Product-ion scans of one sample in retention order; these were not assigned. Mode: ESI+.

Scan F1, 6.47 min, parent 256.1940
67.056;29% | 81.073;54% | 83.088;42% | 91.051;39% | 91.056;88% | 97.103;43% | 105.073;60% | 112.997;39% | 117.070;72% | 128.067;33% | 129.075;41% | 139.111;35% | 141.072;71% | 143.086;53% | 155.081;33% | 155.093;50% | 156.140;37% | 183.119;100% | 188.149;32% | 196.089;56% | 213.158;31% | 248.091;39%

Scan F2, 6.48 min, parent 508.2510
428.328;100% | 429.332;15%

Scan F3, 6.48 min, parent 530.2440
133.099;61% | 149.024;21% | 207.062;39% | 230.097;19% | 236.020;26% | 237.074;25% | 265.106;36% | 270.115;20% | 281.106;32% | 283.104;20% | 293.071;29% | 300.075;20% | 307.197;23% | 312.064;21% | 391.164;26% | 393.203;31% | 441.179;20% | 443.250;20% | 448.189;100% | 449.189;23% | 484.252;29% | 492.272;29%

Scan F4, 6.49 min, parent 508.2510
89.063;9% | 229.047;4% | 285.140;5% | 428.329;100% | 429.329;32% | 429.352;9% | 508.250;12%

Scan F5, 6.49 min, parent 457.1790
229.071;100% | 229.151;4% | 266.115;6% | 457.186;5%

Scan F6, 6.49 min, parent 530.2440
149.033;23% | 163.082;20% | 207.064;31% | 210.032;22% | 227.133;32% | 239.170;30% | 253.093;34% | 257.989;23% | 271.160;40% | 296.122;28% | 306.219;25% | 355.080;54% | 393.716;26% | 409.656;39% | 448.191;100% | 481.311;24% | 484.275;34% | 494.250;30% | 495.200;24% | 495.246;22% | 498.267;29% | 502.277;32%

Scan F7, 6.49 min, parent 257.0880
91.055;100% | 105.035;36% | 105.079;29% | 111.082;19% | 117.067;14% | 128.061;26% | 129.068;22% | 129.077;15% | 131.085;16% | 141.071;34% | 142.076;29% | 143.086;36% | 155.086;67% | 155.095;25% | 168.092;15% | 178.083;20% | 181.105;15% | 183.114;21% | 183.123;22% | 195.092;17% | 196.098;14% | 214.167;17%

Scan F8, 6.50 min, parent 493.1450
149.024;4% | 207.066;17% | 229.049;13% | 229.071;17% | 265.107;100% | 266.113;9% | 435.127;15%

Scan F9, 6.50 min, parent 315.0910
81.068;9% | 89.037;13% | 93.038;11% | 93.069;8% | 100.039;20% | 121.029;100% | 122.032;14% | 123.120;8% | 124.057;6% | 131.086;11% | 159.119;8% | 181.053;6% | 185.107;9% | 191.010;6% | 200.086;7% | 206.048;6% | 206.060;14% | 222.232;7% | 259.172;7% | 269.198;15% | 275.168;10% | 297.108;8%

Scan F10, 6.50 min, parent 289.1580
55.055;32% | 77.039;80% | 79.996;47% | 105.034;100% | 107.049;34% | 107.082;49% | 125.101;41% | 149.024;41% | 154.077;35% | 155.090;62% | 161.103;36% | 163.133;32% | 165.026;35% | 167.995;42% | 173.063;67% | 197.065;52% | 204.977;74% | 204.987;56% | 207.064;49% | 231.209;41% | 245.094;32% | 260.093;61%

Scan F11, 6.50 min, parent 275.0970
79.056;11% | 91.057;42% | 95.086;9% | 105.033;100% | 105.044;24% | 105.074;10% | 111.076;10% | 111.084;33% | 111.096;9% | 137.058;8% | 141.069;18% | 145.073;9% | 155.088;24% | 169.101;19% | 171.078;12% | 183.119;14% | 201.137;8% | 203.078;14% | 211.111;12% | 229.119;8% | 230.092;23% | 258.096;10%

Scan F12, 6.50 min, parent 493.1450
149.022;5% | 207.066;17% | 229.047;10% | 229.063;18% | 229.075;12% | 265.107;100% | 266.113;9% | 327.146;8% | 435.126;11%

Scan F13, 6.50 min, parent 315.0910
91.055;4% | 93.030;6% | 93.042;15% | 100.039;9% | 101.037;8% | 111.081;12% | 121.031;100% | 127.089;5% | 131.097;6% | 135.122;8% | 169.102;6% | 180.081;12% | 181.067;5% | 182.127;8% | 183.112;10% | 188.071;6% | 211.124;7% | 221.082;5% | 225.055;6% | 234.040;7% | 274.218;8% | 283.100;5%

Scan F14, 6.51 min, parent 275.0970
77.039;17% | 79.058;18% | 91.056;84% | 105.033;100% | 105.042;26% | 111.081;55% | 111.091;18% | 115.056;18% | 117.073;23% | 128.064;30% | 129.073;36% | 131.084;20% | 135.087;20% | 155.086;41% | 168.096;17% | 171.086;20% | 183.123;41% | 203.089;20% | 211.107;17% | 215.111;20% | 230.105;27% | 258.102;33%

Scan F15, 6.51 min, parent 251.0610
103.020;4% | 121.028;29% | 149.023;100% | 149.031;27% | 150.025;5% | 193.054;23% | 194.096;5% | 237.152;8%

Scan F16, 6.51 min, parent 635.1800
179.033;7% | 229.048;4% | 265.109;17% | 329.137;100% | 330.148;17% | 421.108;6% | 421.161;5% | 459.174;5% | 461.142;9%

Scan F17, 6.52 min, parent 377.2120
105.040;9% | 123.052;9% | 132.092;12% | 133.056;13% | 140.111;12% | 149.026;10% | 149.098;9% | 167.069;19% | 175.085;9% | 204.990;12% | 224.210;9% | 235.146;16% | 236.117;11% | 252.140;9% | 255.096;10% | 290.177;14% | 295.188;23% | 301.154;21% | 320.193;9% | 337.141;12% | 346.047;14% | 377.207;100%

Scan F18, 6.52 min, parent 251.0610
57.037;5% | 121.028;25% | 121.039;9% | 148.125;9% | 149.024;100% | 150.033;5% | 150.041;5% | 193.049;11% | 193.058;6% | 194.130;7% | 210.128;6% | 222.124;6% | 222.132;8% | 236.144;8% | 237.150;8% | 237.162;5%

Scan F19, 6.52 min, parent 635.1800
207.074;8% | 229.049;5% | 265.107;18% | 329.135;100% | 329.151;32% | 330.139;6% | 349.187;6% | 403.103;5% | 421.113;8% | 421.146;4% | 479.152;6%

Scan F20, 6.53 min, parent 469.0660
100.078;71% | 114.029;73% | 138.093;58% | 149.021;100% | 149.029;67% | 161.130;55% | 177.058;67% | 215.122;59% | 245.041;91% | 254.180;97% | 262.146;62% | 296.165;86% | 299.152;65% | 303.207;74% | 351.112;58% | 377.244;74% | 386.977;76% | 388.298;100% | 406.385;61% | 425.264;62% | 428.206;67% | 433.302;59%

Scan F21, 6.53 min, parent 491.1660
129.058;21% | 135.057;10% | 183.077;7% | 207.066;16% | 215.055;16% | 215.064;8% | 215.133;17% | 229.045;11% | 245.062;8% | 263.000;6% | 265.104;9% | 277.067;100% | 277.081;22% | 278.072;9% | 285.077;9% | 299.156;8% | 339.047;8% | 343.169;9% | 346.235;6% | 388.127;6% | 391.198;6% | 474.364;6%

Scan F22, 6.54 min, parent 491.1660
106.075;6% | 129.054;9% | 215.063;6% | 215.130;12% | 229.049;8% | 265.107;4% | 277.071;100% | 277.119;4% | 278.063;11% | 313.171;4% | 346.182;4% | 350.121;4% | 405.150;5% | 449.763;5% | 455.335;4%

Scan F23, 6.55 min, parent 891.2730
453.115;97% | 454.115;9% | 454.132;4% | 461.142;100% | 462.148;17%

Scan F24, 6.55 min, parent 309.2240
83.089;5% | 181.169;12% | 203.118;4% | 227.150;5% | 227.177;100% | 228.183;13%

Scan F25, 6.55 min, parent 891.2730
453.116;100% | 454.126;17% | 461.141;73% | 462.143;11%

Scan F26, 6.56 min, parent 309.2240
181.164;5% | 181.177;4% | 227.178;100% | 228.182;13% | 250.156;4%

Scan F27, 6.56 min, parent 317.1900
129.074;6% | 138.058;6% | 218.081;7% | 221.184;8% | 236.165;100% | 236.177;17%

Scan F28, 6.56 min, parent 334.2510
83.088;100% | 100.110;6% | 110.094;9% | 121.026;6% | 121.037;10% | 129.072;7% | 133.028;9% | 143.089;7% | 149.024;91% | 150.082;8% | 171.046;6% | 175.081;10% | 189.055;10% | 191.035;6% | 196.083;10% | 206.990;10% | 207.119;9% | 217.072;8% | 253.062;7% | 274.226;11% | 277.070;7% | 288.102;7%

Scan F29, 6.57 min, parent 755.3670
317.220;63% | 318.226;6% | 461.142;100% | 462.144;19%

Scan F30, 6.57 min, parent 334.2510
71.018;9% | 83.086;16% | 83.093;11% | 100.112;5% | 110.096;7% | 121.031;9% | 129.072;5% | 135.082;5% | 149.023;100% | 149.031;37% | 189.054;13% | 191.050;4% | 207.068;7% | 209.104;5% | 235.112;5% | 249.099;5% | 277.188;5% | 296.107;4% | 317.197;4% | 317.222;8%

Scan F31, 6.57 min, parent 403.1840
112.084;31% | 121.104;49% | 133.101;32% | 149.026;65% | 163.020;37% | 167.107;32% | 172.013;39% | 189.059;66% | 192.102;35% | 217.126;32% | 223.119;39% | 229.044;36% | 230.059;46% | 237.112;31% | 244.055;50% | 306.204;39% | 322.211;79% | 344.273;39% | 365.226;41% | 386.187;34% | 394.141;61% | 400.881;100%

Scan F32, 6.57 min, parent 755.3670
317.220;88% | 318.231;10% | 461.140;100% | 461.169;4% | 462.150;10%

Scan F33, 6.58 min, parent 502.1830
105.035;4% | 154.099;5% | 207.060;7% | 207.069;6% | 229.048;100% | 230.048;5% | 265.114;7% | 289.189;6% | 292.178;5% | 296.154;5% | 331.111;21% | 331.125;13% | 332.121;5% | 354.072;5% | 362.280;7% | 403.085;6% | 403.105;27% | 441.182;4% | 459.381;6% | 461.138;16% | 462.149;5% | 485.229;5%

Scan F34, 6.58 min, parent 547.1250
149.026;42% | 207.067;100% | 355.086;6% | 413.128;11%

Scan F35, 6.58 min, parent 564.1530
149.023;19% | 207.067;100% | 208.065;6% | 335.245;4% | 355.077;5% | 355.089;5% | 381.124;8% | 413.123;27%

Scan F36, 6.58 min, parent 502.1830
149.021;13% | 192.103;9% | 207.063;7% | 208.066;9% | 229.049;100% | 230.051;5% | 258.109;4% | 265.109;13% | 275.182;4% | 331.120;18% | 383.266;5% | 384.474;4% | 386.165;6% | 403.097;17% | 404.112;8% | 461.147;26% | 462.145;12% | 462.159;4%

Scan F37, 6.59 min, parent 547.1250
149.025;84% | 182.135;5% | 207.063;100% | 207.073;54% | 208.070;18% | 247.105;5% | 265.113;6% | 297.042;4% | 355.078;15% | 356.084;5% | 413.122;22% | 414.131;11% | 421.263;7% | 447.225;4% | 462.145;4%

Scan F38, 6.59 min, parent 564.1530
112.117;8% | 127.072;13% | 127.080;10% | 149.022;25% | 157.051;9% | 189.101;7% | 190.136;6% | 207.064;100% | 207.076;44% | 208.068;16% | 208.079;8% | 297.050;6% | 355.073;6% | 355.093;6% | 382.138;9% | 413.117;15% | 413.132;21% | 414.131;8% | 479.124;7% | 501.193;7% | 546.305;6% | 547.255;7%

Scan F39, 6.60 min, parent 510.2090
135.123;5% | 149.018;4% | 196.169;11% | 204.981;6% | 207.068;10% | 214.128;5% | 247.078;5% | 263.023;13% | 265.105;9% | 265.120;5% | 279.208;5% | 287.122;10% | 296.149;100% | 297.152;11% | 309.026;4% | 337.115;4% | 434.178;5% | 436.183;5% | 449.276;5%

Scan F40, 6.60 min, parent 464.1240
149.024;9% | 207.060;11% | 208.080;19% | 209.067;12% | 229.048;24% | 235.121;12% | 265.107;18% | 266.111;18% | 266.120;20% | 267.113;100% | 268.118;77% | 275.113;15% | 280.993;12% | 282.243;32% | 301.111;9% | 332.121;11% | 336.125;9% | 365.088;32% | 365.118;16% | 374.073;12% | 382.069;16% | 406.101;18%

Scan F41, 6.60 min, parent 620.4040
89.058;23% | 99.005;17% | 149.024;22% | 150.021;18% | 207.056;25% | 207.068;100% | 265.098;31% | 265.120;22% | 340.191;25% | 398.118;18% | 424.270;26% | 439.155;22% | 472.302;19% | 523.924;38% | 535.078;19% | 537.274;22% | 544.221;25% | 549.352;20% | 563.139;18% | 575.282;19% | 582.304;18% | 587.182;23%

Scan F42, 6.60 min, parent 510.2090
114.096;31% | 135.123;17% | 150.023;15% | 166.098;34% | 196.186;31% | 204.987;15% | 213.198;24% | 263.024;39% | 263.042;22% | 266.111;15% | 266.121;14% | 273.097;24% | 296.150;100% | 296.170;42% | 297.146;20% | 336.190;39% | 387.819;16% | 394.079;16% | 465.184;15% | 469.080;49% | 492.789;49% | 501.746;16%

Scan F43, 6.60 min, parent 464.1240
98.102;21% | 124.115;25% | 149.027;41% | 150.021;20% | 160.045;28% | 170.085;20% | 207.067;72% | 208.029;21% | 209.079;34% | 229.146;36% | 238.088;25% | 266.103;24% | 266.117;60% | 267.110;36% | 268.115;100% | 280.137;20% | 282.202;19% | 282.247;72% | 305.170;20% | 383.086;28% | 405.209;27% | 419.067;23%

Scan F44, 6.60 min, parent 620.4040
139.014;25% | 157.049;26% | 207.063;55% | 240.870;30% | 253.121;25% | 265.108;82% | 352.695;26% | 369.056;29% | 384.096;79% | 388.142;26% | 391.161;44% | 421.203;27% | 520.135;55% | 522.223;41% | 535.325;29% | 538.265;25% | 549.304;27% | 557.359;39% | 567.248;26% | 587.184;39% | 603.248;36% | 604.906;100%

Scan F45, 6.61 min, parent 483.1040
89.070;9% | 117.092;8% | 149.025;38% | 171.001;21% | 193.061;9% | 203.142;13% | 207.068;75% | 229.041;58% | 229.053;100% | 230.056;21% | 239.061;10% | 239.138;8% | 265.105;14% | 282.149;12% | 295.114;13% | 319.051;10% | 343.155;11% | 349.124;10% | 447.255;13% | 453.734;11% | 455.074;12% | 465.245;22%

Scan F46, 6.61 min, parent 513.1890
117.074;11% | 133.084;14% | 149.023;67% | 189.051;8% | 207.063;14% | 207.074;10% | 215.129;68% | 229.068;12% | 259.162;33% | 263.109;10% | 265.115;22% | 273.098;100% | 279.173;13% | 309.105;9% | 310.211;10% | 393.142;9% | 393.156;9% | 436.317;9% | 438.193;12% | 455.186;13% | 495.255;11% | 496.370;9%

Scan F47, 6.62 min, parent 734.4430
99.040;77% | 99.047;92% | 113.099;55% | 116.075;26% | 117.052;60% | 133.089;51% | 161.078;25% | 187.134;31% | 279.161;24% | 293.069;40% | 343.211;26% | 373.061;62% | 453.117;56% | 471.208;27% | 588.927;34% | 667.272;27% | 716.356;36% | 717.323;28% | 717.414;100% | 717.451;50% | 718.427;64% | 718.458;69%

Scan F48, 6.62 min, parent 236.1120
105.031;8% | 107.053;4% | 134.101;4% | 138.038;5% | 162.012;8% | 178.082;5% | 190.082;5% | 220.111;14% | 220.132;9% | 221.113;28% | 221.122;100%

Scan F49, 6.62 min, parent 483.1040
104.053;6% | 148.124;9% | 149.025;34% | 149.036;6% | 150.038;9% | 171.001;7% | 183.167;7% | 207.067;48% | 207.178;10% | 208.074;12% | 229.050;100% | 273.027;7% | 275.201;8% | 282.119;9% | 295.121;12% | 336.203;14% | 367.034;7% | 389.194;7% | 408.149;7% | 433.198;11% | 450.268;10% | 466.389;8%

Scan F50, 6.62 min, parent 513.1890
89.061;6% | 133.090;19% | 133.097;9% | 143.119;8% | 149.026;34% | 182.163;6% | 184.992;7% | 197.139;8% | 203.103;7% | 215.133;52% | 215.145;12% | 229.072;8% | 234.121;8% | 259.151;10% | 259.164;15% | 273.100;100% | 274.096;8% | 287.091;9% | 289.150;7% | 340.077;9% | 422.226;8% | 494.172;13%

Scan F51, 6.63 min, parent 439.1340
149.023;50% | 150.026;4% | 189.054;15% | 191.070;4% | 207.068;100% | 208.067;11% | 215.101;5% | 265.108;75% | 266.113;15% | 277.072;24% | 278.080;8% | 301.167;6% | 357.214;4% | 421.150;5%

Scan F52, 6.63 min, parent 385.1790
95.086;38% | 100.117;65% | 172.105;45% | 190.082;38% | 197.114;42% | 197.126;100% | 209.084;38% | 221.130;44% | 260.137;38% | 279.792;55% | 282.251;38% | 286.206;38% | 300.293;43% | 301.199;42% | 303.162;44% | 303.201;45% | 319.188;47% | 327.229;44% | 340.186;41% | 345.171;67% | 349.210;43% | 385.179;51%

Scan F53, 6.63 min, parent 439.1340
112.108;6% | 112.115;13% | 149.023;63% | 150.037;6% | 157.049;6% | 179.037;7% | 189.054;8% | 207.063;72% | 207.072;54% | 208.068;7% | 215.091;5% | 247.096;9% | 263.170;5% | 265.109;100% | 266.109;5% | 277.070;11% | 278.068;5% | 305.070;6% | 399.135;5%

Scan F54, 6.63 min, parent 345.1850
55.058;9% | 101.039;8% | 105.074;13% | 123.048;7% | 213.165;11% | 220.067;9% | 235.098;20% | 246.116;14% | 260.995;11% | 263.175;11% | 268.164;21% | 281.173;14% | 304.160;20% | 304.173;100% | 304.201;8% | 304.215;9% | 305.130;13% | 327.199;9% | 327.219;14% | 328.196;8% | 328.276;8% | 345.187;12%

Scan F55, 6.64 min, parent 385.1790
87.047;43% | 117.077;35% | 149.035;29% | 161.018;29% | 180.148;45% | 183.115;36% | 206.041;49% | 212.154;28% | 233.041;28% | 247.059;38% | 266.151;37% | 268.088;38% | 304.128;33% | 307.193;43% | 315.201;32% | 326.151;32% | 328.120;38% | 329.011;29% | 344.166;100% | 367.206;49% | 368.307;96% | 385.179;36%

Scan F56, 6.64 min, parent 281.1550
83.087;48% | 89.035;100% | 89.040;24% | 90.042;5% | 128.108;5% | 140.106;14% | 142.123;5% | 182.118;11%

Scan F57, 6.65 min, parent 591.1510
113.025;5% | 149.024;7% | 171.063;5% | 179.036;12% | 207.066;26% | 227.067;10% | 229.050;100% | 229.072;19% | 230.052;7% | 265.106;6% | 269.092;8% | 269.106;20% | 303.164;9% | 303.184;5% | 313.166;6% | 316.249;6% | 363.071;5% | 365.122;8% | 397.096;8% | 399.108;11% | 555.165;5% | 556.280;6%

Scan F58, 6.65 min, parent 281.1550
55.054;8% | 83.087;71% | 89.034;100% | 117.027;6% | 139.080;7%

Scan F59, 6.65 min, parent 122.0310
77.041;100% | 79.056;6% | 105.031;22% | 105.040;12%

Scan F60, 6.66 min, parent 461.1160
149.024;6% | 207.065;26% | 229.047;8% | 265.107;100% | 266.112;11% | 389.252;6% | 403.101;17%

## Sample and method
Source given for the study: cover crops
Preparation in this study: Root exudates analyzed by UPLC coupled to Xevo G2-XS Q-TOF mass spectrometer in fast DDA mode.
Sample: material: root exudate
Title: CoverCrop RootExudates LCMS/MS DDA
Tags: cover crops
